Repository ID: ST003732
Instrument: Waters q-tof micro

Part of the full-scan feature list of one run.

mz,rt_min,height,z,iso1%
209.154,1.63,5.1e3,-,-
222.181,1.63,3.6e3,-,-
147.117,1.63,2.6e3,-,-
244.190,1.63,2.4e3,-,-
198.186,1.63,2.2e3,-,-
496.419,1.63,1.7e3,1,31
426.287,1.63,1.7e3,-,-
237.149,1.63,7.4e3,-,-
226.180,1.63,5.3e3,-,-
406.292,1.63,3.4e3,-,-
266.150,1.63,3.3e3,1,27
176.151,1.63,2.8e3,-,-
119.086,1.63,2.2e3,-,-
151.148,1.63,1.6e3,1,18
135.117,1.63,1.3e3,-,-
265.254,1.63,1.3e3,-,-
282.280,1.64,6.2e3,1,27
369.385,1.64,3.6e3,1,27
369.382,1.65,3.5e3,1,28
388.392,1.67,1.5e3,-,-
391.342,1.70,2.6e3,1,29
538.389,1.70,1.6e3,1,23
730.566,1.70,1.4e3,-,-
193.159,1.72,9.7e3,1,17
244.190,1.72,5.0e3,1,18
211.169,1.72,3.9e3,1,17
226.180,1.72,3.1e3,-,-
95.085,1.72,2.3e3,-,-
238.154,1.72,1.5e3,-,-
228.196,1.72,2.1e4,1,17
175.148,1.72,1.4e4,1,16
250.178,1.72,1.3e4,1,20
221.175,1.72,1.0e4,-,-
181.159,1.72,8.9e3,1,14
198.185,1.72,3.4e3,-,-
227.165,1.72,3.4e3,1,20
109.101,1.72,3.0e3,-,-
133.101,1.72,2.4e3,1,11
210.185,1.72,2.3e3,-,-
686.540,1.72,2.1e3,1,42
209.153,1.72,2.1e3,1,22
771.645,1.72,2.0e3,1,37
107.086,1.72,1.5e3,-,-
149.131,1.72,1.3e3,-,-
431.384,1.73,1.1e4,1,28
408.308,1.73,1.1e4,1,28
266.171,1.73,6.5e3,1,17
173.133,1.73,4.2e3,1,16
222.180,1.73,2.8e3,1,17
793.624,1.73,2.1e3,1,63
147.117,1.73,1.9e3,-,-
81.019,1.73,1.8e3,-,-
191.143,1.73,1.6e3,-,-
119.086,1.73,1.5e3,-,-
121.101,1.73,1.5e3,-,-
163.148,1.73,8.3e3,1,15
362.304,1.73,4.6e3,-,-
430.363,1.73,2.0e3,-,-
151.148,1.73,1.5e3,-,-
111.081,1.73,1.3e3,-,-
237.149,1.74,7.7e3,1,13
220.167,1.74,2.5e3,-,-
642.513,1.76,1.8e3,1,45
598.484,1.79,1.6e3,1,55
598.493,1.80,2.4e3,-,-
538.386,1.82,1.9e4,1,30
554.463,1.84,2.2e3,1,36
384.384,1.85,3.0e3,1,33
384.399,1.87,1.3e3,-,-
510.435,1.88,2.0e3,-,-
591.449,1.90,2.4e3,1,37
301.214,1.91,2.2e3,-,-
340.393,1.94,1.6e3,-,-
971.567,2.05,2.0e3,1,61
284.295,2.10,1.4e3,-,-
310.310,2.12,6.1e3,1,25
102.128,2.13,2.4e3,-,-
430.246,2.21,1.3e3,-,-
429.240,2.22,4.3e3,-,-
149.024,2.22,7.3e3,-,-
413.266,2.22,5.2e3,1,27
391.287,2.22,1.8e3,1,33
410.474,2.22,1.6e3,-,-
659.266,2.23,5.1e3,1,33
621.311,2.23,6.3e3,1,34
666.368,2.24,2.5e3,1,43
679.363,2.24,2.0e3,1,45
371.319,2.28,1.7e3,1,26
393.298,2.29,3.3e3,-,-
129.055,2.29,1.4e3,-,-
1027.593,2.30,2.8e3,1,64
298.310,2.39,1.8e3,1,24
934.640,2.45,3.8e3,-,-
955.571,2.46,1.9e4,1,61
958.576,2.46,1.7e3,1,27
935.645,2.46,2.4e3,1,29
497.256,2.50,1.4e3,1,36
368.426,2.51,1.1e4,1,27
459.303,2.51,5.1e3,1,30
504.360,2.51,4.3e3,1,33
